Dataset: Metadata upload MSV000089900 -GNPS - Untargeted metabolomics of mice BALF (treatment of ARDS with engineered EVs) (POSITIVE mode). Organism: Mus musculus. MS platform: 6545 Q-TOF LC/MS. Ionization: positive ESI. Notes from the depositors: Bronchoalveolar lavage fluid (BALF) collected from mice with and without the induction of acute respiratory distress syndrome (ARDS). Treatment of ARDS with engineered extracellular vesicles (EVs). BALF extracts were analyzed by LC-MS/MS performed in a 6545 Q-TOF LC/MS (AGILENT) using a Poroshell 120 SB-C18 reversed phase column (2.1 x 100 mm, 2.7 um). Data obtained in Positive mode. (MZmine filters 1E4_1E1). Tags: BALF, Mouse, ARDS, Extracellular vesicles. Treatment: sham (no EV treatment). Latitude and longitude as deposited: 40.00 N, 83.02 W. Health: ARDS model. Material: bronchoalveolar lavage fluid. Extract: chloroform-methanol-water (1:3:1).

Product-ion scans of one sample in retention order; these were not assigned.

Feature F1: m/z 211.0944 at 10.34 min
strong (>30%): 105.034 149.059 178.962
medium (5-30%): 80.947 84.960 106.968 141.092 146.961 147.080 162.976

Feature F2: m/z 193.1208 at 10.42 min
strong (>30%): 193.120
medium (5-30%): 84.960 128.955 161.020 174.987
weak (<5%): 55.054 89.028 131.009 160.954 160.996

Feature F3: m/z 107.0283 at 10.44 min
strong (>30%): 59.007 74.931 75.002
medium (5-30%): 72.938 77.017 107.025
weak (<5%): 91.053

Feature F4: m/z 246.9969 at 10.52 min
strong (>30%): 98.976 136.929 148.963 170.923 182.967 246.997
medium (5-30%): 82.946 154.997 193.015 196.988

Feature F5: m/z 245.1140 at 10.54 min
strong (>30%): 100.115 113.027 157.048 180.952 181.059 182.976 184.980 188.942 195.065 227.058

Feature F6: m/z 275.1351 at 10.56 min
strong (>30%): 211.080 229.128
medium (5-30%): 82.028 84.960 93.070 100.114 140.104 185.103 188.938 243.031

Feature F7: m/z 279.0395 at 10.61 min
strong (>30%): 76.925 193.069 202.866 214.915 214.942 221.116 224.967 243.032 247.015 260.947

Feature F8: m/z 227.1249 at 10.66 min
strong (>30%): 84.960 100.112 164.932 176.914 195.101 209.026
medium (5-30%): 101.006 158.980 188.941 209.986

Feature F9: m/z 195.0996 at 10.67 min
strong (>30%): 84.960
medium (5-30%): 113.026 119.005 123.011 124.954 130.952 133.030 147.008 163.040
weak (<5%): 177.077

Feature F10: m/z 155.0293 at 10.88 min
strong (>30%): 122.930 123.003 155.029
medium (5-30%): 84.961 95.007
weak (<5%): 62.983 79.054 95.086 115.972 127.035

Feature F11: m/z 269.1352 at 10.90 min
strong (>30%): 218.935 269.135
medium (5-30%): 161.007 164.980 190.940 208.941 211.022 218.966 218.993 232.904

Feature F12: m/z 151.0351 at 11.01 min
strong (>30%): 84.959 103.013
medium (5-30%): 75.001 85.972 86.963 88.998 102.976 103.039 133.025 133.062
